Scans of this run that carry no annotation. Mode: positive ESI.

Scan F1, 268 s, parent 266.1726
peakList:
  266.172: 1000
  150.026: 744
  149.023: 572
  206.089: 57
  122.031: 41
  164.952: 35
  205.084: 34
  121.026: 32
  231.157: 29
  192.960: 28
  192.072: 27
  224.100: 26
  115.075: 15
  249.228: 15
  98.986: 14
  193.982: 13
  191.067: 13
  137.059: 13
  101.061: 13
  157.085: 12
  224.142: 12
  165.005: 11

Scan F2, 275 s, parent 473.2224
peakList:
  417.159: 1000
  473.222: 438
  147.020: 126
  361.097: 99
  165.031: 48
  229.001: 48
  305.033: 46
  147.116: 45
  210.991: 35
  361.193: 23
  117.009: 20
  159.019: 18
  417.255: 12
  215.083: 12
  225.067: 11
  57.072: 10

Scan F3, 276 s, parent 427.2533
peakList:
  427.250: 1000
  178.999: 183
  164.983: 101
  247.062: 76
  194.994: 68
  180.979: 36
  263.059: 18
  265.074: 13
  88.112: 13
  197.008: 11
  262.982: 11
  279.088: 11
  261.079: 10
  344.982: 10
  329.140: 9
  104.991: 8
  196.972: 8
  162.969: 6
  367.058: 5
  347.145: 5

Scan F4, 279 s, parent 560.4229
peakList:
  560.424: 1000
  88.113: 392
  473.325: 56
  417.250: 40
  369.266: 19
  558.612: 11
  504.309: 11
  413.284: 10
  383.318: 10
  361.191: 9
  88.077: 9
  185.083: 7

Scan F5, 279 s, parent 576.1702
peakList:
  479.081: 1000
  520.109: 955
  576.173: 732
  463.053: 198
  497.089: 80
  559.333: 72
  315.057: 59
  535.144: 47
  503.295: 38
  481.066: 30
  441.026: 28
  423.019: 28
  88.112: 23
  299.030: 23
  454.851: 22
  433.155: 21
  383.090: 20

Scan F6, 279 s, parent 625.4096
peakList:
  625.412: 1000
  565.250: 952
  119.085: 349
  509.186: 319
  279.116: 65
  569.260: 60
  453.122: 52
  223.053: 50
  335.178: 47
  271.207: 42
  607.400: 39
  512.197: 29
  513.193: 25
  281.126: 24
  215.144: 23
  583.267: 23
  297.130: 22
  505.317: 21
  456.142: 17
  243.176: 15
  511.195: 14
  241.058: 12

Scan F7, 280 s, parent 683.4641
peakList:
  623.319: 1000
  511.193: 243
  567.255: 226
  643.294: 195
  622.317: 161
  510.189: 138
  683.463: 74
  566.253: 63
  509.187: 49
  621.315: 39
  454.125: 39
  336.183: 36
  455.131: 36
  280.118: 26
  453.125: 25
  335.178: 24
  271.205: 22
  337.183: 22
  279.113: 22
  272.210: 21
  223.052: 17
  565.249: 15

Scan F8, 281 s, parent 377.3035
peakList:
  377.302: 1000
  256.964: 835
  274.975: 255
  275.017: 46
  214.954: 44
  316.903: 36
  217.058: 33
  321.026: 27
  317.018: 27
  292.986: 26
  261.042: 24
  253.075: 24
  135.120: 23

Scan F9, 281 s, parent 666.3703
peakList:
  621.311: 1000
  666.369: 983
  509.185: 121
  565.246: 105
  433.153: 34
  453.124: 30
  335.177: 27
  279.113: 24
  223.052: 19
  271.204: 15

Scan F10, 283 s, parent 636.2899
peakList:
  621.278: 1000
  621.311: 800
  509.195: 724

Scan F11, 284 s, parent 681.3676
peakList:
  621.312: 1000
  565.249: 728
  509.186: 633
  335.178: 239
  453.124: 218
  279.115: 158
  271.206: 145
  223.052: 98
  681.373: 56
  215.143: 55
  619.317: 41
  397.061: 39
  622.341: 36
  241.196: 33
  243.175: 25
  297.126: 21
  639.321: 20
  213.164: 20
  159.080: 15
  241.063: 12
  193.041: 11
  621.953: 10

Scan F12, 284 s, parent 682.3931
peakList:
  622.315: 1000
  510.190: 482
  566.252: 475
  621.313: 273
  509.186: 255
  565.249: 149
  454.127: 123
  336.181: 95
  335.177: 83
  279.115: 71
  453.123: 71
  223.051: 61
  272.209: 58
  280.118: 55
  271.205: 53
  224.054: 30
  215.142: 21
  620.316: 19
  216.146: 16
  397.060: 16
  398.064: 14
  640.328: 13

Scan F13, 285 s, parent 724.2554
peakList:
  683.234: 1000
  623.318: 721
  724.262: 271
  622.315: 215
  102.128: 146
  621.315: 82
  511.191: 57
  567.258: 48
  103.131: 43
  667.198: 42
  510.190: 37
  566.249: 31
  509.186: 27
  336.182: 16
  627.171: 14
  454.127: 13

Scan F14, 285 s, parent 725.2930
peakList:
  643.294: 1000
  725.297: 395
  684.237: 235
  624.322: 53
  623.318: 32
  683.229: 20
  102.127: 19

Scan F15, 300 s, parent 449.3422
peakList:
  59.062: 1000
  431.412: 211
  389.334: 167
  417.377: 104
  408.374: 61
  417.394: 41
  79.056: 27
  319.258: 18

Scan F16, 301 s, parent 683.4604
peakList:
  683.465: 1000
  623.318: 461
  643.306: 164
  510.187: 114
  59.061: 78
  567.253: 58
  511.189: 49
  545.283: 31
  624.439: 29
  511.208: 22
  665.546: 20
  623.261: 19
  622.315: 19
  223.052: 18
  453.124: 14
  566.255: 12
  379.100: 11
  530.138: 9
  215.142: 8
  224.056: 6

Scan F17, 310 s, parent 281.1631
peakList:
  151.028: 1000
  150.025: 873
  149.023: 561
  122.030: 91
  121.028: 90
  207.090: 82
  206.088: 59
  123.036: 54
  98.973: 44
  159.037: 42
  205.086: 37
  150.922: 22
  264.206: 22
  263.163: 22
  57.081: 20
  221.030: 20
  123.112: 20
  207.108: 19
  121.036: 15
  65.043: 14
  239.149: 14
  58.075: 14

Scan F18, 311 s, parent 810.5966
peakList:
  810.597: 1000
  792.590: 266
  184.072: 187
  751.508: 20
  185.076: 16
  750.466: 15
  627.533: 10
  774.525: 6

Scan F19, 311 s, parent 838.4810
peakList:
  838.481: 1000
  820.585: 189
  184.072: 65
  782.420: 47
  601.350: 11
  633.337: 6
  835.915: 6
  805.497: 5

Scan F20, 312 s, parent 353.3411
peakList:
  69.071: 1000
  285.279: 455
  75.099: 248
  74.098: 174
  232.917: 128
  85.109: 113
  83.087: 104
  123.113: 68
  67.063: 56
  99.117: 46
  95.086: 45
  303.290: 40
  149.133: 37
  97.099: 30
  127.086: 26
  71.083: 26

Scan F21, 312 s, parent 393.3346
peakList:
  393.333: 1000
  149.023: 373
  150.026: 318
  151.027: 182
  168.037: 68
  167.032: 59
  363.247: 49
  281.160: 35
  169.039: 29
  71.087: 23
  376.256: 19
  375.363: 19
  332.306: 18
  184.071: 17
  272.894: 16
  137.132: 15
  72.091: 12
  331.340: 12
  114.137: 10
  184.081: 9
  58.076: 7
  113.134: 7

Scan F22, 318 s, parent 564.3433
peakList:
  564.343: 1000
  219.173: 697
  346.175: 470
  260.163: 267
  203.141: 28
  217.156: 13
  303.168: 10
  562.539: 9

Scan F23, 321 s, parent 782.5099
peakList:
  782.509: 1000
  724.547: 200
  764.555: 97
  665.470: 92
  184.073: 78
  219.173: 53
  541.479: 43
  346.174: 39
  564.344: 28
  260.165: 25
  697.535: 21
  540.483: 18
  779.996: 14
  664.462: 12
  303.172: 12
  675.432: 11
  723.549: 9
  599.494: 8
  723.481: 7
  723.524: 6
  665.507: 5
  146.981: 5

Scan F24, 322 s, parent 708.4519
peakList:
  708.450: 1000
  621.349: 147
  649.496: 145
  88.112: 135
  525.506: 91
  524.502: 23
  501.491: 19
  519.493: 16
  648.489: 16
  184.072: 10
  649.544: 5

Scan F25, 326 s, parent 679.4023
peakList:
  679.398: 1000
  621.345: 102
  59.062: 93
  184.073: 55
  643.328: 35
  59.072: 17
  662.414: 9
  661.539: 9

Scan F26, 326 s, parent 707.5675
peakList:
  707.568: 1000
  648.496: 310
  524.503: 183
  494.496: 24
  184.073: 16
  500.485: 13
  705.294: 12
  689.378: 12
  518.489: 10
  659.352: 8
  631.328: 8
  690.504: 7

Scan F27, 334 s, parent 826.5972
peakList:
  808.587: 1000
  826.595: 795
  184.073: 284
  767.462: 76
  643.470: 69
  528.475: 20

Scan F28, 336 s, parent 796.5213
peakList:
  711.543: 1000
  652.469: 277
  778.576: 162
  737.474: 142
  613.479: 126
  528.476: 101
  184.073: 80
  591.498: 21
  465.239: 21
  723.541: 16

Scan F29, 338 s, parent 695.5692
peakList:
  695.567: 1000
  636.492: 352
  512.500: 163
  184.073: 99
  482.489: 19
  610.324: 16
  580.526: 10
  506.491: 9
  125.000: 8
  488.476: 7
  530.505: 6
  488.507: 6
  86.096: 6
  665.948: 5

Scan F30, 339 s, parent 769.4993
peakList:
  769.498: 1000
  711.539: 759
  652.466: 343
  528.472: 167
  586.513: 96
  184.071: 92
  710.504: 40
  653.462: 25
  611.325: 25
  219.177: 18
  529.476: 17
  262.052: 16
  435.181: 16
  710.454: 13
  710.524: 13
  508.131: 11

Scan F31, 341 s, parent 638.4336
peakList:
  638.433: 1000
  621.311: 608
  88.112: 253
  509.185: 150
  565.249: 106
  279.114: 30
  335.176: 29
  453.123: 27
  223.051: 25
  271.204: 24
  636.374: 12
  88.076: 12
  551.329: 9
  433.157: 8
  571.502: 6

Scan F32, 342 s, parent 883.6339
peakList:
  883.633: 1000
  100.112: 104
  665.331: 24
  447.163: 20
  446.162: 19
  219.174: 8
  823.525: 7
  880.801: 6
  823.464: 6
  83.085: 5

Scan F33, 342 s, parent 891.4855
peakList:
  806.508: 1000
  891.487: 801
  850.449: 24
  832.499: 23
  804.564: 22
  370.175: 20
  829.483: 18
  809.519: 15
  611.333: 11

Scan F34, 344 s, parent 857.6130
peakList:
  184.073: 1000
  74.097: 674
  839.633: 621
  674.529: 556
  808.596: 360
  798.524: 275
  798.490: 165
  741.549: 159
  185.074: 159
  839.603: 85
  737.566: 79
  219.172: 58

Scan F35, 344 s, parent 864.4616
peakList:
  864.468: 1000
  806.510: 703
  846.608: 188
  805.479: 169
  681.489: 58
  184.073: 35
  804.485: 21
  805.503: 21
  80.949: 15
  805.434: 11
  162.954: 7

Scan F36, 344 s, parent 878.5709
peakList:
  878.568: 1000
  860.614: 140
  184.072: 116
  695.498: 46
  819.549: 35
  819.488: 34
  694.487: 19
  695.560: 13
  806.517: 11
  818.482: 8
  861.615: 5

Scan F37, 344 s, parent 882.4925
peakList:
  882.497: 1000
  446.159: 106
  664.324: 103
  737.551: 26
  822.504: 20
  762.295: 19
  780.300: 17
  822.353: 14
  824.483: 13
  317.145: 12
  864.647: 11
  184.070: 8
  219.171: 8
  797.523: 7
  753.520: 7
  464.173: 7
  612.219: 6
  822.239: 6
  219.185: 6
  864.668: 6

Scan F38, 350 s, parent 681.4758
peakList:
  681.475: 1000
  119.086: 283
  621.307: 189
  565.248: 61
  509.183: 45
  561.379: 17
  133.064: 16
  335.172: 10
  557.515: 9
  279.113: 9
  59.061: 7
  608.394: 7
  223.051: 7
  271.201: 7
  621.393: 6
  277.115: 6
  413.330: 6
  621.336: 6
  663.455: 6
  117.068: 6
  312.300: 5

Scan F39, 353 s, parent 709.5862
peakList:
  709.584: 1000
  650.510: 342
  526.517: 141
  184.073: 124
  496.505: 25
  502.496: 24
  520.506: 19
  707.279: 14
  124.999: 12
  264.270: 8
  86.099: 7
  703.470: 6

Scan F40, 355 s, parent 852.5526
peakList:
  852.554: 1000
  834.604: 225
  669.487: 149
  793.483: 136
  184.073: 109
  834.498: 11
  793.535: 11
  647.512: 10
  802.516: 9
  146.981: 8
  489.248: 7
  669.547: 6

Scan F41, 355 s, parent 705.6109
peakList:
  184.073: 1000
  185.076: 438
  186.077: 183
  687.572: 45
  124.999: 30
  703.309: 23
  86.098: 13

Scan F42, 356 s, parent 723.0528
peakList:
  723.049: 1000
  693.513: 75
  520.510: 58
  502.498: 53
  521.511: 48
  503.501: 38
  694.012: 28
  184.072: 27
  280.262: 18
  682.449: 17
  683.450: 16
  463.299: 15
  185.076: 10
  346.014: 9
  720.733: 7
  693.013: 7
  462.797: 6
  652.441: 6
  186.077: 6
  657.441: 5

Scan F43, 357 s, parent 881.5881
peakList:
  881.586: 1000
  184.073: 239
  863.636: 104
  780.558: 78
  604.536: 28
  803.533: 28
  802.529: 24
  725.568: 23
  185.076: 21
  864.560: 18
  851.519: 11
  178.120: 10
  604.561: 9
  864.652: 7

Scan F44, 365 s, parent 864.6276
peakList:
  864.619: 1000
  806.569: 408
  779.541: 396
  804.549: 335
  846.605: 229
  184.073: 179
  745.478: 88
  720.464: 75
  805.521: 59
  540.536: 45
  621.490: 42
  596.474: 35
  725.555: 31
  782.540: 26
  726.569: 24
  805.027: 24
  522.527: 24
  681.542: 21
  623.492: 20
  747.474: 20
  502.331: 16
  832.581: 16

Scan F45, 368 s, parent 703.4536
peakList:
  184.073: 1000
  703.457: 727
  685.567: 31
  124.999: 22
  701.319: 13

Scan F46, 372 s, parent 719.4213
peakList:
  184.073: 1000
  185.076: 325
  186.077: 119
  719.432: 96
  701.588: 35
  124.999: 22

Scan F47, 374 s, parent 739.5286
peakList:
  680.501: 1000
  556.507: 583
  737.195: 23
  146.980: 21
  534.525: 16

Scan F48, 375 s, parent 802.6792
peakList:
  802.681: 1000
  86.097: 67
  731.608: 42
  184.074: 41
  198.088: 29
  619.468: 29
  743.464: 28
  784.586: 9
  219.173: 8
  744.558: 7
  220.178: 5

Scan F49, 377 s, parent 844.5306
peakList:
  844.527: 1000
  785.453: 191
  645.484: 65
  769.473: 25
  661.453: 17
  162.955: 17
  518.315: 16
  623.504: 14
  828.557: 11
  540.308: 9
  86.097: 7
  773.599: 7
  792.541: 6
  184.072: 6
  739.591: 5

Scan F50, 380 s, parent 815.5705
peakList:
  815.560: 1000
  184.073: 135
  696.465: 33
  517.308: 27
  756.495: 27
  458.236: 21
  807.570: 19
  185.076: 15
  666.457: 11
  624.499: 9
  516.513: 7
  124.999: 7
  782.561: 7
  755.540: 6
  632.526: 6

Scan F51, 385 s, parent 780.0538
peakList:
  721.480: 1000
  597.487: 778
  575.505: 201
  146.982: 120
  184.073: 111
  778.042: 44
  465.239: 23
  86.097: 17

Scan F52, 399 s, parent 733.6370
peakList:
  184.073: 1000
  185.076: 304
  186.077: 120
  715.603: 33
  124.999: 22
  731.254: 13

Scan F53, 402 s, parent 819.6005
peakList:
  760.497: 1000
  636.504: 927
  184.072: 459
  635.497: 118
  759.491: 107
  614.523: 93
  748.591: 81
  185.076: 75
  146.980: 66
  86.096: 59
  808.578: 56
  807.574: 49

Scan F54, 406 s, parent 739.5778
peakList:
  739.579: 1000
  680.499: 165
  184.073: 120
  556.509: 67
  737.193: 16
  185.074: 13
  680.550: 12

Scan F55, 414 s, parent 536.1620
peakList:
  536.167: 1000
  281.051: 886
  503.108: 339
  415.037: 283
  519.140: 278
  299.061: 192
  326.966: 153
  147.065: 127
  341.018: 112
  221.083: 72
  149.044: 63
  265.022: 31
  344.976: 27
  207.031: 25
  223.063: 25
  297.083: 22
  359.030: 20
  73.048: 17
  355.072: 14
  248.987: 14
  225.042: 14
  324.988: 11

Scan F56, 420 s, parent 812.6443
peakList:
  184.073: 1000
  185.076: 484
  186.078: 206
  809.990: 81
  125.000: 42

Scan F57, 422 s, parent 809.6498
peakList:
  184.073: 1000
  750.515: 696
  626.522: 519
  604.540: 126
  625.517: 91
  146.982: 82
  786.603: 74
  749.511: 67
  185.077: 42
  806.984: 36

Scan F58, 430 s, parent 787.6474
peakList:
  184.072: 1000
  185.075: 334
  785.070: 76
  124.999: 44
  86.096: 18
  525.375: 16

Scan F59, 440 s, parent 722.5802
peakList:
  581.543: 1000
  580.539: 143
  579.536: 100
  184.074: 10

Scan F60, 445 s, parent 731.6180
peakList:
  590.560: 1000
  184.074: 526
  279.115: 161
  589.564: 86
  223.051: 71
  308.293: 48
  159.078: 40
  647.539: 38
  271.204: 37
  689.593: 32
  243.170: 28
  185.072: 21
  225.064: 20
  241.058: 19
  147.122: 18
  193.042: 17
  343.091: 17
  324.297: 16
  281.130: 15
  147.021: 15
  215.144: 13
  589.544: 11

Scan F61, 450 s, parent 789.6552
peakList:
  184.073: 1000
  185.076: 394
  787.077: 100
  125.000: 54
  86.097: 21
  525.376: 21

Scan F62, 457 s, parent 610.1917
peakList:
  610.185: 1000
  355.071: 513
  575.505: 502
  313.274: 190
  337.274: 152
  221.084: 99
  266.999: 92
  281.051: 88
  339.290: 74
  400.985: 61
  283.263: 47
  311.259: 46
  415.036: 39
  593.514: 25
  577.125: 20
  371.101: 18
  489.053: 17
  147.065: 16
  299.063: 15
  326.965: 15
  285.010: 15
  498.278: 15

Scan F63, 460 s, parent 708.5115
peakList:
  708.514: 1000
  663.454: 752
  607.391: 349
  551.330: 230
  495.265: 222
  685.442: 80
  667.238: 41
  439.201: 38
  383.142: 12
  495.289: 9
  607.447: 8
  553.250: 8

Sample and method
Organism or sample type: Ovis aries
Study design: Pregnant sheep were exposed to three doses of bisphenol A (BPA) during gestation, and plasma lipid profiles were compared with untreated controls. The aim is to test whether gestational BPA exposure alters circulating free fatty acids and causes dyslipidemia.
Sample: treatment: untreated control; dose: none; material: plasma
Title: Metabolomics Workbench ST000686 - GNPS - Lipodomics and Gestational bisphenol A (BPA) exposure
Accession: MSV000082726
